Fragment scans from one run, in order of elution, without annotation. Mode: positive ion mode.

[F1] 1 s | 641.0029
strong (>30%): 602.025
medium (5-30%): 540.006 582.009 603.030 622.028 637.971 640.994

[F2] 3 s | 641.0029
strong (>30%): 602.022
medium (5-30%): 455.989 518.006 539.988 582.017 601.918 603.023 622.026

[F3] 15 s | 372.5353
strong (>30%): 183.051 192.056
medium (5-30%): 147.041 153.040 161.031 173.030 174.045 185.030 193.056 203.041

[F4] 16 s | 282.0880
strong (>30%): 143.019 155.020 161.031 173.030 183.052 185.030 192.057 203.041
medium (5-30%): 147.041 221.052

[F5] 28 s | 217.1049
strong (>30%): 217.105
medium (5-30%): 81.033 99.045 110.975 129.025 147.033 155.001 173.014 184.102 191.022

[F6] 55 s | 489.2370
strong (>30%): 311.117 329.128
medium (5-30%): 187.029 199.064 205.039 217.075 223.048 235.086 312.121 330.132

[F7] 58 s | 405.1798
strong (>30%): 199.064 217.075 235.086 245.070 263.080
medium (5-30%): 181.055 200.069 218.080 227.061 246.075

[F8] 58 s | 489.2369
strong (>30%): 329.127
medium (5-30%): 187.028 199.065 205.039 217.075 223.050 311.117 312.121 330.129
weak (<5%): 169.018

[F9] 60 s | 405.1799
strong (>30%): 199.065 217.075 235.085 245.070 263.080
medium (5-30%): 181.054 218.077 227.060 246.075
weak (<5%): 264.085

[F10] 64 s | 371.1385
strong (>30%): 183.101 193.133 203.061 211.144 213.110 229.039 247.049
medium (5-30%): 209.081 211.029 217.075

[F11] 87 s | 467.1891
strong (>30%): 267.119 467.192
medium (5-30%): 223.095 257.072 265.101 268.124 269.101 269.134 287.124 449.178

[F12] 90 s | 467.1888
strong (>30%): 223.095 267.119 467.189
medium (5-30%): 225.112 265.104 268.123 269.102 269.135 287.123 449.184

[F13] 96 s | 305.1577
strong (>30%): 137.059 305.157
weak (<5%): 95.052 122.035 138.065 153.070 181.063 213.091 215.061 257.070

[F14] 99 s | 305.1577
strong (>30%): 137.060 305.158
weak (<5%): 109.065 122.037 123.044 138.065 213.089 215.058 239.064 257.070

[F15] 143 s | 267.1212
strong (>30%): 267.121
medium (5-30%): 137.060 167.073 177.136 199.066 205.039 217.075 225.043 243.054 261.067

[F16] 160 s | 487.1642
strong (>30%): 209.079 301.075
medium (5-30%): 299.147 302.076
weak (<5%): 210.083 241.142 261.066 267.121 303.070 485.205

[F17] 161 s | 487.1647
strong (>30%): 209.079 301.075
medium (5-30%): 210.081 241.142 243.054 261.067 299.148 302.077 303.071
weak (<5%): 267.122

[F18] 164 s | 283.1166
strong (>30%): 177.139 247.145 265.147 281.138 283.118
medium (5-30%): 191.155 205.136 219.150 223.145 237.160

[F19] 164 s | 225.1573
strong (>30%): 179.156 207.150
medium (5-30%): 95.061 96.069 109.076 208.153 225.160
weak (<5%): 110.082 123.092 180.158

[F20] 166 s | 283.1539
strong (>30%): 265.143 283.153
medium (5-30%): 177.139 191.155 219.150 237.161 247.142 266.147 281.138
weak (<5%): 165.093

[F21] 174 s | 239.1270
strong (>30%): 239.126
medium (5-30%): 91.054 109.067 111.081 121.066 123.082 135.083 137.060 149.098 237.112

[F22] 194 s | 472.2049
strong (>30%): 454.194 472.205
medium (5-30%): 171.093 247.091 251.128 275.084 390.232 455.197 469.245
weak (<5%): 127.039

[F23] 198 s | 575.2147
strong (>30%): 575.215
medium (5-30%): 167.072 181.052 233.084 249.116 307.153 387.148 417.158 572.328 573.330

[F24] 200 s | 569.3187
strong (>30%): 569.319
medium (5-30%): 249.114 267.160 268.162 323.150 329.132
weak (<5%): 301.134 307.155 325.135 325.163

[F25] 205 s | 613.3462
strong (>30%): 351.181 613.347
medium (5-30%): 267.159 285.135 349.165 351.148 353.162 353.197 367.176 369.228

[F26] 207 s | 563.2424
strong (>30%): 301.099 319.110
medium (5-30%): 245.072 263.083 267.160 285.133 291.124 320.113 321.132 563.244

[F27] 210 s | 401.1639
strong (>30%): 211.096
medium (5-30%): 167.072 212.099 217.089 229.094 247.102 271.099 315.090 330.114 383.165

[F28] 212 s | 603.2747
strong (>30%): 263.083 415.168
medium (5-30%): 227.062 245.072 264.086 416.172
weak (<5%): 246.076 281.094 417.173 433.178

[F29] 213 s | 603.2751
strong (>30%): 263.083 415.169
medium (5-30%): 227.062 245.073 264.087 416.172 433.179
weak (<5%): 246.076 281.094 417.174

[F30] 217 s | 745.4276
strong (>30%): 745.427
medium (5-30%): 501.214
weak (<5%): 107.049 181.050 267.162 421.187 445.113 499.202 502.219 743.252

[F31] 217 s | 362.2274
strong (>30%): 345.185
medium (5-30%): 167.073 205.064 219.078 233.095 247.111 289.158 317.190 346.188 347.198

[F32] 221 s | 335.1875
strong (>30%): 105.035 197.015 215.026 230.074 267.058 285.068
medium (5-30%): 149.062 163.030 179.004 207.057

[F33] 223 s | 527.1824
strong (>30%): 181.052
medium (5-30%): 153.057 182.055 185.083 199.062 325.097
weak (<5%): 154.063 155.072 186.087 319.157

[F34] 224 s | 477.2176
strong (>30%): 223.078 237.094 279.142 297.152
medium (5-30%): 199.078 211.078 251.110 261.131 280.146 298.156

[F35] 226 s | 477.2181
strong (>30%): 237.094 279.141 297.153
medium (5-30%): 211.078 223.079 251.110 261.130 267.124 280.145 298.156

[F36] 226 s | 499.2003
strong (>30%): 151.042 499.201
medium (5-30%): 152.044 153.056 169.052 185.084 267.123 289.146 295.085 497.257

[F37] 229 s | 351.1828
strong (>30%): 333.208 335.238 349.167 351.184
medium (5-30%): 235.096 289.232 317.227 334.210 336.242 349.203

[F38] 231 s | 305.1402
strong (>30%): 305.140
medium (5-30%): 215.024 290.214
weak (<5%): 105.073 107.088 135.085 163.080 197.017 259.175 272.204

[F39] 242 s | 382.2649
strong (>30%): 290.216 382.265
medium (5-30%): 262.221 291.220 308.227
weak (<5%): 122.063 179.134 309.230 364.254 380.217

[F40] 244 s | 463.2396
strong (>30%): 107.051 283.174
medium (5-30%): 131.052 133.067 147.083 173.063 189.131 307.174 349.186 463.239

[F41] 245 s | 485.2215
strong (>30%): 485.222
medium (5-30%): 251.097 317.089 355.126 357.143 483.262
weak (<5%): 107.050 237.031 339.134 358.149

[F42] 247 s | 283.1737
strong (>30%): 107.051 263.217 281.227
medium (5-30%): 108.054 133.067 147.082 152.133 211.079 235.221 264.220

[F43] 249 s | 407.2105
strong (>30%): 251.129 405.197 407.212
medium (5-30%): 107.051 233.118 237.164 252.134 293.140 389.201 405.233

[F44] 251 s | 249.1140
strong (>30%): 98.977 107.051
medium (5-30%): 105.046 116.988 123.083 134.998 147.085 159.001 170.070 177.010

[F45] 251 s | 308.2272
strong (>30%): 290.216 308.227
medium (5-30%): 136.078 179.134 262.221 291.220
weak (<5%): 122.062 123.069 192.141 263.223

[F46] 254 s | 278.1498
strong (>30%): 197.062 211.079
medium (5-30%): 135.081 165.073 183.084 199.078 207.085 225.095 247.088 263.217

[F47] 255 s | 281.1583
strong (>30%): 211.078
medium (5-30%): 107.051 165.071 183.082 197.063 198.069 199.076 212.083 225.096 263.215

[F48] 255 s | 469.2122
strong (>30%): 467.268 469.213
medium (5-30%): 187.146 225.077 267.125 289.099 409.226 449.260 466.274
weak (<5%): 245.141

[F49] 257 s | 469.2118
strong (>30%): 467.268 469.211
medium (5-30%): 466.253
weak (<5%): 125.098 204.048 225.076 251.130 267.121 351.182 449.259

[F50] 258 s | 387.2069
strong (>30%): 83.087 97.066 125.062 125.099 143.074 147.082 149.099 165.131 167.110 385.222

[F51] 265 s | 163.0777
strong (>30%): 105.036
medium (5-30%): 77.040 95.051 106.040
weak (<5%): 91.057 133.066 163.079

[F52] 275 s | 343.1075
strong (>30%): 181.052
medium (5-30%): 135.083 140.048 153.057 171.068 182.055 205.125 245.075 249.084 267.094

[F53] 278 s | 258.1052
strong (>30%): 105.035 163.078 197.015 215.026
medium (5-30%): 106.038 160.993 164.081 179.004
weak (<5%): 95.052 189.047

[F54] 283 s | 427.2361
strong (>30%): 425.220
medium (5-30%): 125.098 149.061
weak (<5%): 97.067 123.084 127.114 133.104 167.111 209.120 424.241

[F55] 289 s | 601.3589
strong (>30%): 107.050 189.130 283.173
medium (5-30%): 108.054 133.066 147.082 190.133 284.176
weak (<5%): 265.162 285.180

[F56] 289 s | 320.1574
strong (>30%): 107.050 170.069 188.081 251.098 267.093
medium (5-30%): 108.053 179.075 231.072 233.088 249.083

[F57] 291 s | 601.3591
strong (>30%): 107.050 189.130 283.173
medium (5-30%): 108.054 133.066 147.082 284.176
weak (<5%): 175.114 190.133 285.180

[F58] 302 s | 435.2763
strong (>30%): 435.276
medium (5-30%): 433.227 433.260
weak (<5%): 204.046 207.100 227.131 249.151 389.236 417.268 432.252

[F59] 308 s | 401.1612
strong (>30%): 401.162
weak (<5%): 95.087 107.085 109.101 119.088 123.082 125.096 133.103 193.125 399.241

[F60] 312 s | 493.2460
strong (>30%): 249.113 493.247
medium (5-30%): 125.097 250.117 267.126 305.139 306.143 490.254 491.267 491.303

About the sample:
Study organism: Mus musculus
MS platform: impact
Preparation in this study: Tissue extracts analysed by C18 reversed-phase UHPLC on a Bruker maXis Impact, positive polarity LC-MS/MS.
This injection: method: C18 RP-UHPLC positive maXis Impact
